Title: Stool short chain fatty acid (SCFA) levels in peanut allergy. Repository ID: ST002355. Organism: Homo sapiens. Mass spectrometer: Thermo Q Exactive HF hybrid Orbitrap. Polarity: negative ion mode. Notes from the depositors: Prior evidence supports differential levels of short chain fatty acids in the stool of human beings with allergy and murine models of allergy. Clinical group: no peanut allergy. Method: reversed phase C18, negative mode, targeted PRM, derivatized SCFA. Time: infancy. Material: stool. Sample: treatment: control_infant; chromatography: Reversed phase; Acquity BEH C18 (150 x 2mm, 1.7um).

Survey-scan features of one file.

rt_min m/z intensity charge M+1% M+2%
10.28 327.1143 6.2e3 - - -
10.28 189.8577 5.3e3 - - -
10.29 310.1242 9.8e3 - - -
10.30 226.9973 2.7e4 - - -
10.30 315.0741 1.4e4 - - -
10.30 168.9055 6.8e3 - - -
10.30 378.0699 6.6e3 - - -
10.30 352.8727 6.1e3 - - -
10.31 174.9156 1.2e4 - - -
10.31 235.8636 9.2e3 - - -
10.31 180.9306 6.4e3 - - -
10.31 174.9963 2.0e4 - - -
10.32 235.9898 1.4e4 - - -
10.32 181.0156 1.0e4 - - -
10.32 188.9511 8.8e3 - - -
10.34 339.9119 7.6e3 - - -
10.34 241.1447 6.3e3 - - -
10.34 273.9237 7.8e3 - - -
10.34 197.0428 5.7e3 - - -
10.35 363.8891 5.5e3 - - -
10.35 327.2182 1.4e4 - - -
10.35 165.9313 5.5e3 - - -
10.35 308.9075 5.2e3 - - -
10.36 215.0512 2.4e4 - - -
10.36 174.9974 1.9e4 - - -
10.36 181.0167 1.0e4 - - -
10.36 329.2339 7.2e3 - - -
10.36 339.9121 9.2e3 - - -
10.36 352.8726 5.8e3 - - -
10.36 209.9189 5.4e3 - - -
10.37 226.9973 2.9e4 - - -
10.38 173.1178 1.7e4 - - -
10.38 235.8617 1.4e4 - - -
10.38 261.1892 7.3e3 - - -
10.38 215.0097 1.6e4 - - -
10.39 174.9144 2.0e4 - - -
10.39 379.0805 1.2e4 - - -
10.39 183.9270 6.4e3 - - -
10.40 339.9122 7.9e3 - - -
10.40 188.9506 5.7e3 - - -
10.40 285.2076 5.2e3 - - -
10.40 199.1337 7.5e3 - - -
10.40 325.1485 6.5e3 - - -
10.40 168.8357 5.2e3 - - -
10.42 235.9901 1.4e4 - - -
10.42 174.9964 1.9e4 - - -
10.42 181.0156 1.0e4 - - -
10.42 217.1445 7.7e3 - - -
10.42 243.0106 5.1e3 - - -
10.44 223.9021 7.6e3 - - -
10.44 339.9121 7.5e3 - - -
10.44 168.9055 6.0e3 - - -
10.44 210.8838 5.2e3 - - -
10.45 313.1484 9.7e3 - - -
10.46 397.1169 1.0e4 - - -
10.46 221.0818 8.8e3 - - -
10.46 226.9001 5.5e3 - - -
10.47 447.1280 9.1e3 - - -
10.48 215.0097 1.8e4 - - -
10.48 283.1014 1.6e4 - - -
10.49 366.8879 5.3e3 - - -
10.49 188.9510 6.0e3 - - -
10.51 174.9143 2.0e4 - - -
10.51 215.0096 1.9e4 - - -
10.52 326.8549 5.4e3 - - -
10.53 181.0170 7.1e3 - - -
10.53 261.1891 5.9e3 - - -
10.53 284.9324 5.4e3 - - -
10.55 235.9889 1.0e4 - - -
10.55 256.9374 5.3e3 - - -
10.55 163.0394 5.2e3 - - -
10.56 339.9122 8.6e3 - - -
10.56 363.8765 6.6e3 - - -
10.56 366.9313 5.6e3 - - -
10.56 235.8617 1.4e4 - - -
10.56 259.9197 7.3e3 - - -
10.57 447.9102 5.6e3 - - -
10.57 278.9715 5.9e3 - - -
10.58 339.9116 7.6e3 - - -
10.58 188.9510 5.3e3 - - -
10.59 219.8625 5.2e3 - - -
10.60 174.9965 2.0e4 - - -
10.60 235.9903 1.4e4 - - -
10.60 181.0158 1.0e4 - - -
10.60 289.8907 5.9e3 - - -
10.60 243.0108 5.1e3 - - -
10.61 453.2867 2.2e4 1 26 -
10.61 372.1763 1.8e4 - - -
10.61 305.1189 1.8e4 1 24 -
10.61 290.1978 1.7e4 - - -
10.61 270.0889 1.5e4 - - -
10.61 168.9197 5.2e3 - - -
10.62 250.1200 5.9e3 - - -
10.62 227.1289 2.8e4 1 14 -
10.62 291.2008 6.1e3 - - -
10.62 301.9348 6.0e3 - - -
10.62 464.8793 5.5e3 - - -
10.63 295.1167 5.9e3 - - -
10.64 315.0583 5.5e3 - - -
10.64 329.2340 8.2e3 - - -
10.64 297.0476 6.8e3 - - -
10.64 300.9196 6.2e3 - - -
10.64 475.1984 5.2e3 - - -
10.65 223.9021 7.0e3 - - -
10.66 463.8967 6.8e3 - - -
10.66 188.9510 6.1e3 - - -
10.67 324.1850 5.8e3 - - -
10.67 327.1641 6.2e3 - - -
10.68 339.9123 9.0e3 - - -
10.68 285.9925 5.6e3 - - -
10.69 235.8612 1.4e4 - - -
10.69 174.9141 1.9e4 - - -
10.69 475.8605 5.8e3 - - -
10.69 260.1828 5.5e3 - - -
10.70 226.9973 3.0e4 - - -
10.71 182.0453 5.1e3 - - -
10.72 169.0500 5.1e3 - - -
10.72 174.9153 1.6e4 - - -
10.72 235.8633 1.1e4 - - -
10.72 152.0219 1.1e4 - - -
10.72 180.9304 7.7e3 - - -
10.72 339.9119 7.3e3 - - -
10.73 255.1513 2.1e4 - - -
10.73 235.9906 1.3e4 - - -
10.73 272.9546 5.6e3 - - -
10.75 174.9967 1.9e4 - - -
10.75 181.0159 9.5e3 - - -
10.75 168.9055 5.8e3 - - -
10.75 313.1760 5.5e3 - - -
10.75 313.1159 1.4e4 - - -
10.75 286.0968 9.0e3 - - -
10.76 324.8827 6.4e3 - - -
10.76 188.9510 5.3e3 - - -
10.77 315.1817 8.0e3 - - -
10.77 174.9142 2.0e4 - - -
10.77 235.8615 1.3e4 - - -
10.77 256.9374 5.7e3 - - -
10.78 319.1416 6.2e3 - - -
10.80 174.9973 1.7e4 - - -
10.81 174.9150 1.9e4 - - -
10.81 420.0918 1.2e4 - - -
10.81 171.0194 6.7e3 - - -
10.82 226.9973 2.9e4 - - -
10.82 483.3337 1.3e4 - - -
10.82 366.8879 5.4e3 - - -
10.83 351.0645 6.5e3 - - -
10.83 336.0593 5.9e3 - - -
10.84 343.0802 1.2e4 - - -
10.85 273.0634 1.9e4 - - -
10.85 347.1003 9.3e3 - - -
10.85 480.1170 8.9e3 - - -
10.85 210.9291 5.3e3 - - -
10.85 227.9668 5.3e3 - - -
10.85 357.0848 2.3e4 - - -
10.85 219.9231 1.8e4 - - -
10.85 317.9922 1.7e4 - - -
10.85 292.8957 1.6e4 - - -
10.85 174.9958 1.6e4 - - -
10.85 315.9943 1.6e4 - - -
10.85 221.9211 9.0e3 - - -
10.85 394.0799 8.9e3 - - -
10.85 320.1004 8.4e3 - - -
10.85 273.0420 6.8e3 - - -
10.85 259.0364 5.7e3 - - -
10.86 309.0402 6.6e3 - - -
10.86 223.9183 6.0e3 - - -
10.86 393.8946 5.3e3 - - -
10.86 187.1335 1.9e4 - - -
10.86 258.8874 1.6e4 - - -
10.86 305.1188 1.2e4 - - -
10.86 294.8925 9.5e3 - - -
10.86 188.0349 7.7e3 - - -
10.86 319.0688 5.2e3 - - -
10.86 177.9517 5.1e3 - - -
10.87 351.1244 1.2e4 - - -
10.87 259.9196 7.2e3 - - -
10.87 314.1110 6.8e3 - - -
10.87 356.2298 6.4e3 - - -
10.88 278.1342 2.4e4 - - -
10.88 174.9141 1.8e4 - - -
10.88 341.1299 1.4e4 - - -
10.88 199.8994 9.0e3 - - -
10.88 324.1398 2.5e4 - - -
10.89 174.9965 1.9e4 - - -
10.89 236.1040 6.6e3 - - -
10.89 239.0150 5.8e3 - - -
10.89 288.9150 5.1e3 - - -
10.90 411.8555 5.6e3 - - -
10.90 272.9546 5.1e3 - - -
10.90 274.0475 6.7e3 - - -
10.90 183.9127 5.4e3 - - -
10.90 298.8878 5.3e3 - - -
10.92 223.9020 8.2e3 - - -
10.93 265.1426 1.9e4 - - -
10.93 174.9156 1.2e4 - - -
10.93 333.1371 7.6e3 - - -
10.93 354.9579 5.7e3 - - -
10.94 235.9901 1.3e4 - - -
10.96 226.9973 2.6e4 - - -
10.97 347.1676 6.3e3 - - -
10.97 180.8130 6.3e3 - - -
